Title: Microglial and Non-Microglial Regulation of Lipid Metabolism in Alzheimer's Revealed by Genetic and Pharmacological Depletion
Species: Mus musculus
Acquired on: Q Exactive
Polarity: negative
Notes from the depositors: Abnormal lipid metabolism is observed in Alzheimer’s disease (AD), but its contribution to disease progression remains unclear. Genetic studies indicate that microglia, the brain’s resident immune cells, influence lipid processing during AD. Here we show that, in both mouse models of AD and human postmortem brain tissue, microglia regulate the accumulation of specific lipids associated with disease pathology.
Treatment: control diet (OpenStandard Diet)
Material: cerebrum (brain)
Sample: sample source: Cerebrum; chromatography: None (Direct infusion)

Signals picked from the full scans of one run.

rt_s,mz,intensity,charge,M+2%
2,629.489,2.1e4,-,-
2,744.433,2.1e4,-,-
2,725.257,1.9e4,-,-
2,803.516,1.7e4,-,-
3,887.608,3.3e4,-,-
3,728.008,2.9e4,-,-
3,803.561,2.8e4,-,-
3,766.393,2.5e4,-,-
3,681.354,2.5e4,-,-
3,780.528,2.4e4,-,-
3,958.789,2.2e4,-,-
3,842.588,2.1e4,-,-
3,815.561,2.0e4,-,-
3,862.552,1.9e4,-,-
3,735.977,1.8e4,-,-
4,580.279,2.6e4,-,-
4,724.264,2.3e4,-,-
4,911.555,1.5e4,-,-
5,876.427,1.4e4,-,-
6,603.270,1.6e4,-,-
6,569.198,1.4e4,-,-
6,837.580,1.2e4,-,-
7,766.311,1.6e4,-,-
7,582.280,1.3e4,-,-
7,941.918,2.0e4,-,-
7,770.503,1.4e4,-,-
7,854.932,1.3e4,-,-
8,759.534,1.3e4,-,-
8,796.445,1.9e4,-,-
9,899.525,1.3e4,-,-
9,917.536,1.7e4,-,-
10,901.541,3.7e4,1,-
10,702.469,1.6e4,-,-
10,804.536,1.9e4,-,-
10,658.443,1.6e4,-,-
11,850.521,3.0e4,1,-
11,784.503,1.4e4,-,-
11,843.530,1.4e4,-,-
11,725.434,1.4e4,-,-
11,788.521,1.4e4,-,-
13,640.290,1.6e4,-,-
13,795.515,1.4e4,-,-
14,870.943,1.4e4,-,-
14,971.764,1.3e4,-,-
15,595.271,1.4e4,-,-
16,844.530,1.7e4,-,-
18,683.468,1.3e4,-,-
23,776.556,2.1e4,-,-
23,861.592,1.4e4,-,-
28,834.560,1.8e4,-,-
34,877.623,1.3e4,-,-
34,766.513,1.3e4,-,-
34,569.198,1.3e4,-,-
34,776.556,2.1e4,-,-
35,713.491,1.3e4,2,-
35,560.452,1.5e4,-,-
38,776.434,1.3e4,-,-
39,991.914,1.5e4,-,-
39,861.592,1.5e4,-,-
39,757.382,1.5e4,-,-
39,780.528,1.7e4,-,-
40,812.537,2.8e4,-,-
40,773.993,2.4e4,-,-
44,740.424,2.8e4,-,-
44,791.936,1.6e4,-,-
47,908.920,2.5e4,-,-
47,909.588,2.3e4,-,-
47,866.566,1.6e4,-,-
47,826.431,1.6e4,-,-
47,958.788,1.6e4,-,-
47,732.240,1.6e4,-,-
47,847.641,1.6e4,-,-
47,598.494,1.5e4,-,-
47,866.544,1.4e4,-,-
47,713.370,1.3e4,-,-
47,859.427,1.2e4,2,-
48,681.471,6.1e4,-,-
48,834.619,5.2e4,1,29
48,770.526,4.9e4,-,-
48,602.410,3.4e4,-,-
48,724.447,3.4e4,-,-
48,567.948,2.5e4,-,-
48,625.318,2.1e4,-,-
48,693.443,1.9e4,-,-
48,639.319,1.6e4,-,-
48,893.618,1.5e4,-,-
48,874.604,1.4e4,-,-
48,784.985,1.3e4,-,-
48,893.442,1.3e4,-,-
48,751.475,1.3e4,-,-
48,604.406,1.3e4,-,-
48,913.578,1.2e4,-,-
48,816.529,7.6e4,1,34
48,802.513,3.4e4,1,-
48,820.560,3.2e4,-,-
48,773.490,2.8e4,-,-
48,793.505,2.7e4,-,-
48,778.573,2.4e4,-,-
48,861.638,2.2e4,-,-
48,848.634,2.2e4,1,-
48,735.978,2.0e4,-,-
48,725.993,1.9e4,-,-
48,798.482,1.7e4,-,-
48,861.604,1.6e4,-,-
48,595.271,1.4e4,-,-
48,953.614,1.4e4,-,-
48,926.426,1.3e4,-,-
48,695.411,1.3e4,-,-
48,667.942,1.3e4,-,-
48,573.274,1.3e4,-,-
48,558.330,1.3e4,-,-
49,768.528,1.6e5,-,-
49,796.540,8.5e4,1,-
49,840.528,6.1e4,1,-
49,844.559,4.9e4,1,-
49,729.526,4.4e4,-,-
49,765.565,4.1e4,1,-
49,600.510,4.1e4,1,-
49,862.651,4.1e4,-,-
49,765.307,4.1e4,-,-
49,722.512,3.6e4,-,-
49,623.350,3.5e4,-,-
49,773.551,3.4e4,-,-
49,865.562,3.3e4,-,-
49,618.404,3.2e4,-,-
49,728.558,3.0e4,1,-
49,776.558,2.9e4,-,-
49,712.438,2.9e4,-,-
49,822.541,2.8e4,-,-
49,827.516,2.8e4,-,-
49,749.479,2.6e4,-,-
49,824.571,2.3e4,1,-
49,780.527,2.2e4,1,-
49,941.919,1.8e4,-,-
49,556.315,1.7e4,-,-
49,658.443,1.6e4,-,-
49,842.545,1.6e4,-,-
49,767.935,1.6e4,-,-
49,828.509,1.5e4,-,-
49,683.468,1.5e4,-,-
49,876.428,1.5e4,-,-
49,692.458,1.5e4,-,-
49,580.961,1.5e4,3,-
49,908.637,1.4e4,-,-
49,634.946,1.4e4,-,-
49,902.636,1.4e4,-,-
49,794.566,1.3e4,-,-
49,647.347,1.3e4,-,-
49,659.446,1.3e4,-,-
49,618.964,1.2e4,-,-
49,869.564,1.2e4,-,-
49,727.507,3.2e4,1,-
49,743.439,1.8e4,-,-
49,591.949,1.7e4,-,-
49,895.333,1.7e4,-,-
49,788.521,1.7e4,1,-
49,741.940,1.6e4,-,-
49,640.290,1.5e4,-,-
50,766.513,1.4e4,-,-
51,834.562,1.5e4,-,-
52,798.534,1.6e4,-,-
53,807.532,1.5e4,-,-
54,812.536,2.8e4,-,-
55,850.521,2.3e4,-,-
58,804.536,1.3e4,1,-
59,901.542,1.8e4,1,-
59,851.524,1.7e4,-,-
59,743.439,1.4e4,-,-
59,719.467,1.3e4,-,-
59,954.924,1.3e4,-,-
59,831.535,1.3e4,-,-
59,766.393,1.3e4,-,-
59,747.477,2.4e4,-,-
59,834.560,1.7e4,-,-
59,593.448,1.4e4,-,-
59,575.955,1.3e4,-,-
60,717.938,1.3e4,-,-
62,684.941,1.2e4,-,-
64,641.946,2.0e4,-,-
64,723.977,1.3e4,-,-
64,600.255,1.8e4,-,-
65,724.429,3.2e4,-,-
65,608.950,2.3e4,-,-
68,740.424,2.4e4,-,-
68,694.954,1.3e4,-,-
68,730.529,1.3e4,-,-
68,807.533,1.2e4,-,-
70,725.433,1.3e4,-,-
73,676.440,1.4e4,-,-
73,629.489,1.3e4,-,-
74,661.544,1.9e4,-,-
74,601.513,1.9e4,-,-
74,824.572,1.8e4,-,-
74,726.438,1.7e4,-,-
74,826.548,1.6e4,-,-
74,595.231,1.6e4,-,-
74,784.483,1.6e4,-,-
74,625.292,1.6e4,-,-
74,751.503,1.6e4,-,-
74,732.240,1.5e4,-,-
